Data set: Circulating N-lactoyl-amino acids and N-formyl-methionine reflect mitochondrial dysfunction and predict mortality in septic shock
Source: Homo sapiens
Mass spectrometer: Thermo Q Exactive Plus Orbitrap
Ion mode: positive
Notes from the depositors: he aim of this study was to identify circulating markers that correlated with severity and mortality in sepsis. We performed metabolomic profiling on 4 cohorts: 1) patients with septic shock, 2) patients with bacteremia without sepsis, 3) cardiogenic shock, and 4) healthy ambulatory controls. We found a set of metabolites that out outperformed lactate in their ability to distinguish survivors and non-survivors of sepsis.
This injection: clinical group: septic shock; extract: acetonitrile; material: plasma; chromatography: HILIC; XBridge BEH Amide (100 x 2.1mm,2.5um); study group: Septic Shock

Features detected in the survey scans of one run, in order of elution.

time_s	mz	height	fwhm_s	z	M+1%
283	175.090	4.6e5	21	-	-
283	202.155	3.1e5	5	-	-
283	633.143	2.6e5	4	-	-
283	611.162	1.9e5	6	-	-
283	187.058	8.7e4	6	-	-
283	166.083	7.7e4	14	-	-
283	87.055	4.7e4	8	-	-
284	226.045	9.3e5	6	-	-
284	244.079	8.3e5	7	1	10
284	643.379	4.2e5	5	-	-
284	148.114	3.8e5	8	-	-
284	293.056	3.5e5	7	-	-
284	258.108	2.8e5	6	-	-
284	443.206	2.5e5	4	-	-
284	228.010	2.1e5	7	-	-
284	271.075	1.9e5	8	-	-
284	648.334	1.7e5	6	-	-
284	408.099	1.6e5	6	-	-
284	147.118	1.3e5	17	-	-
284	207.059	9.3e4	12	-	-
284	115.087	8.7e4	15	-	-
285	375.140	1.2e6	7	1	16
285	402.077	4.5e5	5	-	-
285	417.161	3.9e5	5	-	-
285	126.066	2.1e5	6	-	-
285	108.044	8.2e4	9	-	-
285	103.530	6.0e4	7	-	-
287	411.049	9.9e5	7	-	-
287	396.069	7.7e5	6	1	13
287	204.063	7.3e5	6	-	-
287	118.065	5.9e5	7	-	-
287	183.078	4.0e5	7	-	-
287	121.065	3.9e5	6	-	-
287	134.118	3.2e5	11	-	-
287	107.049	2.3e5	8	-	-
287	307.026	2.2e5	6	-	-
287	266.075	2.0e5	5	-	-
287	363.154	1.9e5	6	-	-
287	103.054	1.7e5	8	-	-
287	427.023	1.5e5	5	-	-
287	358.113	1.3e5	7	-	-
287	109.065	1.1e5	6	-	-
287	403.170	8.7e4	5	-	-
287	77.038	8.0e4	5	-	-
287	96.053	7.8e4	5	-	-
287	168.063	7.3e4	5	-	-
287	243.984	7.0e4	6	-	-
288	391.101	8.8e5	5	-	-
288	241.079	8.6e5	6	-	-
288	246.095	5.5e5	5	-	-
288	353.084	2.9e5	6	-	-
288	407.075	2.8e5	5	-	-
288	137.060	2.6e5	7	-	-
288	159.113	2.4e5	11	-	-
288	512.156	2.4e5	5	-	-
288	390.105	2.4e5	5	-	-
288	408.074	2.0e5	6	-	-
288	134.060	1.9e5	11	-	-
288	349.073	1.6e5	5	-	-
288	550.193	1.5e5	5	-	-
288	168.044	1.5e5	6	-	-
288	257.053	9.9e4	6	-	-
288	348.069	9.4e4	6	-	-
288	201.160	9.4e4	8	-	-
288	311.074	8.3e4	5	-	-
288	438.235	7.4e4	5	-	-
289	372.066	1.2e6	6	1	15
289	490.174	6.7e5	6	1	23
289	721.144	5.9e5	5	-	-
289	219.098	3.5e5	7	-	-
289	246.108	3.1e5	6	-	-
289	416.166	1.1e5	9	-	-
289	388.040	1.1e5	5	-	-
289	223.108	9.4e4	6	-	-
289	194.045	9.2e4	5	-	-
289	144.009	7.1e4	6	-	-
289	182.001	5.7e4	6	-	-
289	147.113	5.5e4	12	-	-
290	122.081	1.4e6	9	1	6
290	677.180	1.1e6	5	1	26
290	378.146	1.1e6	15	1	20
290	765.333	8.0e5	6	1	48
290	699.162	7.2e5	4	-	-
290	711.254	6.3e5	5	1	38
290	497.081	6.2e5	4	-	-
290	362.151	5.5e5	11	-	-
290	201.984	5.0e5	7	-	-
290	373.160	4.7e5	5	-	-
290	169.058	3.5e5	6	-	-
290	180.088	3.4e5	7	-	-
290	245.150	3.2e5	12	1	21
290	463.138	3.1e5	5	-	-
290	187.108	1.7e5	7	-	-
290	388.135	1.7e5	5	-	-
290	212.114	1.5e5	5	-	-
290	477.154	1.5e5	6	-	-
290	459.197	1.4e5	5	-	-
290	175.071	1.4e5	8	-	-
290	201.087	8.1e4	8	-	-
290	115.051	5.6e4	8	-	-
290	124.039	5.6e4	9	-	-
290	98.071	5.5e4	8	-	-
290	349.139	5.2e4	11	-	-
291	188.103	9.9e5	6	-	-
291	485.163	8.8e5	6	1	21
291	110.060	8.4e5	6	-	-
291	129.066	8.1e5	7	-	-
291	119.084	7.2e5	7	-	-
291	74.024	7.1e5	6	-	-
291	147.076	5.7e5	7	-	-
291	136.043	3.7e5	6	-	-
291	157.097	3.6e5	7	-	-
291	725.128	3.6e5	5	-	-
291	372.140	3.1e5	5	-	-
291	234.027	2.9e5	7	-	-
291	118.066	2.1e5	6	-	-
291	190.107	2.0e5	7	-	-
291	622.095	1.9e5	4	-	-
291	600.114	1.7e5	5	-	-
291	319.063	1.6e5	5	-	-
291	307.096	1.4e5	7	-	-
291	113.060	1.2e5	5	-	-
291	172.097	1.1e5	5	-	-
291	96.081	9.5e4	5	-	-
291	408.179	8.7e4	8	-	-
291	202.994	6.0e4	8	-	-
291	113.071	4.8e4	7	-	-
291	145.061	4.4e4	8	-	-
292	453.117	1.1e6	5	1	19
292	118.083	9.3e5	5	1	8
292	740.391	3.7e5	5	-	-
292	126.017	2.4e5	5	-	-
292	315.105	2.0e5	6	-	-
292	975.157	1.9e5	4	-	-
292	218.150	1.8e5	5	-	-
292	162.050	1.7e5	8	-	-
292	73.078	1.3e5	6	-	-
292	850.141	1.2e5	5	-	-
292	117.389	9.7e4	5	-	-
292	236.022	9.3e4	5	-	-
292	337.142	8.8e4	9	-	-
292	115.061	7.8e4	9	-	-
292	194.102	7.4e4	13	-	-
292	237.087	7.1e4	12	-	-
292	103.050	6.6e4	14	-	-
292	260.161	5.7e4	6	-	-
292	155.082	5.0e4	12	-	-
294	212.103	1.3e6	6	1	9
294	773.077	9.4e5	6	-	-
294	158.067	9.2e5	11	-	-
294	108.011	7.1e5	6	-	-
294	493.130	5.7e5	5	-	-
294	763.318	5.1e5	7	1	43
294	127.021	4.9e5	6	-	-
294	130.050	4.9e5	7	-	-
294	228.098	4.5e5	6	-	-
294	158.081	3.9e5	5	-	-
294	775.073	2.8e5	5	-	-
294	376.051	2.0e5	5	-	-
294	156.065	1.4e5	5	-	-
294	99.067	1.4e5	7	-	-
294	245.074	1.3e5	7	-	-
294	140.071	1.0e5	5	-	-
294	176.092	9.9e4	9	-	-
294	98.035	9.0e4	8	-	-
294	336.155	8.5e4	7	-	-
294	557.124	6.9e4	5	-	-
294	191.139	6.8e4	9	-	-
295	251.036	1.4e6	5	-	-
295	254.161	1.2e6	6	1	12
295	294.155	1.1e6	6	-	-
295	523.048	9.7e5	6	1	13
295	398.033	8.6e5	7	1	8
295	167.049	6.1e5	6	-	-
295	300.175	5.9e5	6	-	-
295	143.049	3.7e5	6	-	-
295	188.128	3.5e5	6	-	-
295	273.018	2.7e5	7	-	-
295	795.058	2.6e5	6	-	-
295	104.082	2.4e5	6	-	-
295	648.062	2.4e5	5	-	-
295	501.066	2.3e5	5	-	-
295	127.019	2.1e5	6	-	-
295	701.320	2.1e5	5	-	-
295	253.032	1.1e5	5	-	-
295	153.066	1.1e5	4	-	-
295	198.074	1.0e5	7	-	-
295	371.145	9.1e4	7	-	-
295	328.067	8.8e4	6	-	-
295	120.102	8.2e4	6	-	-
295	159.970	7.4e4	15	-	-
295	187.144	6.1e4	7	-	-
295	143.082	5.1e4	7	-	-
296	85.028	1.2e6	5	1	9
296	316.137	1.1e6	6	1	11
296	128.071	9.4e5	6	-	-
296	171.076	7.7e5	6	-	-
296	174.112	7.0e5	9	-	-
296	322.157	6.6e5	6	-	-
296	72.592	5.1e5	4	-	-
296	197.053	4.8e5	5	-	-
296	139.057	4.1e5	8	-	-
296	423.126	3.8e5	5	-	-
296	184.090	3.8e5	8	-	-
296	418.170	3.5e5	5	-	-
296	244.111	2.8e5	5	-	-
296	157.975	2.5e5	21	-	-
296	381.106	2.5e5	6	-	-
296	545.029	2.2e5	5	-	-
296	817.039	1.5e5	4	-	-
296	163.978	1.3e5	6	-	-
297	548.234	7.8e5	5	-	-
297	673.267	7.3e5	5	-	-
297	325.053	3.9e5	5	-	-
297	420.015	3.7e5	7	-	-
297	206.136	3.4e5	7	-	-
297	303.071	2.3e5	5	-	-
297	279.084	2.3e5	5	-	-
297	332.110	1.6e5	7	-	-
297	475.064	1.5e5	4	-	-
297	295.000	1.5e5	9	-	-
297	73.031	1.4e5	5	-	-
297	256.300	1.3e5	76	-	-
297	441.997	1.3e5	7	-	-
297	106.075	1.0e5	5	-	-
297	127.039	7.8e4	8	-	-
298	407.239	1.5e6	5	-	-
298	84.081	1.5e6	4	-	-
298	137.071	1.3e6	4	-	-
298	410.257	8.9e5	5	-	-
298	649.339	8.0e5	5	-	-
298	205.121	6.5e5	7	-	-
298	636.344	6.3e5	5	-	-
298	196.023	2.5e5	8	-	-
298	350.049	2.4e5	6	-	-
298	185.960	2.0e5	7	-	-
298	146.081	1.7e5	9	-	-
298	208.140	1.7e5	6	-	-
300	635.249	1.3e6	6	1	29
300	220.004	5.7e5	6	-	-
300	167.031	5.3e5	8	-	-
300	226.012	4.7e5	5	-	-
300	242.079	3.1e5	5	-	-
300	316.982	2.7e5	7	-	-
300	651.223	2.6e5	6	-	-
300	415.254	2.3e5	5	-	-
300	457.181	1.1e5	7	-	-
301	246.095	1.3e6	6	-	-
301	585.215	1.1e6	6	-	-
301	180.049	1.0e6	11	-	-
301	252.115	9.8e5	6	-	-
301	160.034	9.6e5	3	-	-
301	184.058	7.9e5	5	-	-
301	160.037	4.0e5	7	-	-
301	372.066	3.4e5	7	-	-
301	230.152	2.1e5	6	-	-
301	359.135	2.1e5	9	-	-
301	95.060	1.8e5	10	-	-
301	197.090	1.8e5	7	-	-
301	195.074	1.6e5	7	-	-
301	424.079	1.4e5	5	-	-
301	519.063	1.2e5	5	-	-
301	286.119	1.1e5	5	-	-
302	233.063	1.3e6	7	1	9
302	231.134	7.7e5	6	-	-
302	428.122	2.3e5	8	-	-
302	243.038	2.1e5	6	-	-
302	136.022	1.8e5	199	-	-
302	196.069	1.3e5	6	-	-
302	307.065	1.3e5	7	-	-
302	388.082	8.6e4	5	-	-
303	443.166	1.5e6	8	1	24
303	175.108	5.3e5	5	-	-
303	158.092	4.3e5	5	-	-
303	157.097	4.1e5	13	-	-
303	134.092	3.3e5	7	-	-
303	98.060	2.9e5	12	-	-
303	71.062	1.8e5	8	-	-
303	189.087	1.5e5	14	-	-
304	391.101	1.1e6	20	-	-
304	136.076	1.1e6	5	-	-
304	418.132	9.9e5	5	1	12
304	173.092	9.5e5	9	1	13
304	547.197	7.6e5	5	-	-
304	395.156	6.8e5	9	-	-
304	461.212	4.4e5	8	-	-
304	249.096	3.5e5	6	-	-
304	396.126	3.1e5	20	-	-
304	388.133	2.3e5	7	-	-
304	177.087	2.1e5	10	-	-
304	131.082	2.1e5	10	-	-
304	221.042	1.9e5	6	-	-
304	219.047	1.9e5	5	-	-
304	150.000	1.8e5	7	-	-
304	288.086	1.8e5	7	-	-
304	103.050	1.5e5	9	-	-
304	115.392	1.3e5	8	-	-
304	71.073	9.4e4	5	-	-
305	648.335	1.2e6	5	-	-
305	245.150	8.6e5	20	1	15
305	116.028	7.7e5	8	-	-
305	118.122	6.8e5	8	-	-
305	643.380	6.2e5	5	-	-
305	158.067	5.6e5	9	-	-
305	354.169	4.4e5	5	-	-
305	123.044	4.3e5	12	-	-
305	396.150	3.5e5	9	-	-
305	302.072	3.1e5	9	-	-
305	403.142	3.1e5	20	-	-
305	187.071	2.6e5	7	-	-
305	136.043	2.2e5	6	-	-
305	147.044	2.0e5	10	-	-
305	230.133	1.8e5	17	-	-
305	145.097	1.7e5	20	-	-
305	219.019	1.5e5	9	-	-
306	165.055	1.4e6	10	-	-
306	397.122	1.2e6	20	-	-
306	152.071	6.8e5	8	-	-
306	147.076	6.1e5	12	-	-
306	114.055	6.0e5	12	-	-
306	169.058	5.9e5	6	-	-
306	509.163	5.4e5	5	-	-
306	333.177	4.5e5	5	-	-
306	277.062	4.4e5	5	-	-
306	504.207	4.0e5	3	-	-
306	221.063	3.9e5	16	-	-
306	546.211	3.6e5	5	-	-
306	347.192	3.5e5	5	-	-
306	203.065	2.7e5	10	-	-
306	438.096	2.6e5	5	-	-
306	227.083	2.5e5	15	-	-
306	209.081	2.3e5	10	-	-
306	247.059	2.3e5	10	-	-
306	178.086	2.0e5	5	-	-
306	110.071	1.9e5	6	-	-
306	222.043	1.9e5	8	-	-
306	210.073	1.8e5	6	-	-
306	241.130	1.5e5	5	-	-
306	188.176	1.3e5	41	-	-
306	145.108	1.2e5	7	-	-
306	95.049	1.2e5	10	-	-
306	215.983	1.1e5	9	-	-
306	96.044	1.1e5	16	-	-
306	153.066	9.5e4	7	-	-
306	456.106	9.5e4	8	-	-
306	113.071	9.3e4	8	-	-
308	155.043	1.2e6	5	-	-
308	481.189	1.2e6	5	-	-
308	201.087	1.1e6	5	-	-
308	204.087	6.5e5	6	-	-
308	150.077	5.9e5	6	-	-
308	159.076	3.2e5	5	-	-
308	390.105	2.7e5	20	-	-
308	221.113	2.0e5	5	-	-
308	186.076	1.8e5	6	-	-
308	305.083	1.5e5	10	-	-
308	283.116	1.5e5	5	-	-
308	497.163	1.4e5	5	-	-
308	246.145	1.3e5	10	-	-
308	110.060	8.3e4	19	-	-
309	147.047	1.1e6	6	-	-
309	90.055	7.8e5	5	-	-
309	164.074	7.7e5	6	-	-
309	224.113	4.0e5	19	-	-
309	123.055	3.4e5	7	-	-
309	144.066	3.1e5	13	-	-
309	111.055	2.3e5	18	-	-
309	184.072	2.2e5	6	-	-
309	203.102	1.8e5	14	-	-
309	126.055	1.8e5	8	-	-
309	331.129	1.7e5	6	-	-
309	203.150	1.6e5	15	-	-
309	187.079	1.2e5	12	-	-
309	519.101	1.1e5	10	-	-
309	337.142	1.1e5	18	-	-
309	135.080	8.8e4	11	-	-
309	191.139	8.3e4	15	-	-
309	119.086	6.2e4	16	-	-
310	145.050	1.3e6	8	-	-
310	188.128	1.2e6	7	-	-
310	117.068	1.0e6	9	-	-
310	162.076	1.0e6	12	-	-
310	150.058	9.0e5	9	-	-
310	89.042	8.5e5	8	-	-
310	161.092	8.1e5	6	-	-
310	163.060	7.5e5	7	-	-
310	151.070	6.8e5	7	-	-
310	127.039	6.4e5	8	-	-
310	97.028	6.3e5	7	-	-
310	130.050	4.7e5	14	-	-
310	102.045	4.0e5	7	-	-
310	174.957	3.2e5	10	-	-
310	111.020	3.0e5	10	-	-
310	144.982	2.9e5	21	-	-
310	371.125	2.9e5	5	-	-
310	119.049	2.8e5	14	-	-
310	270.156	2.7e5	9	-	-
310	203.114	2.7e5	8	-	-
310	175.071	2.7e5	5	-	-
310	365.105	2.7e5	5	-	-
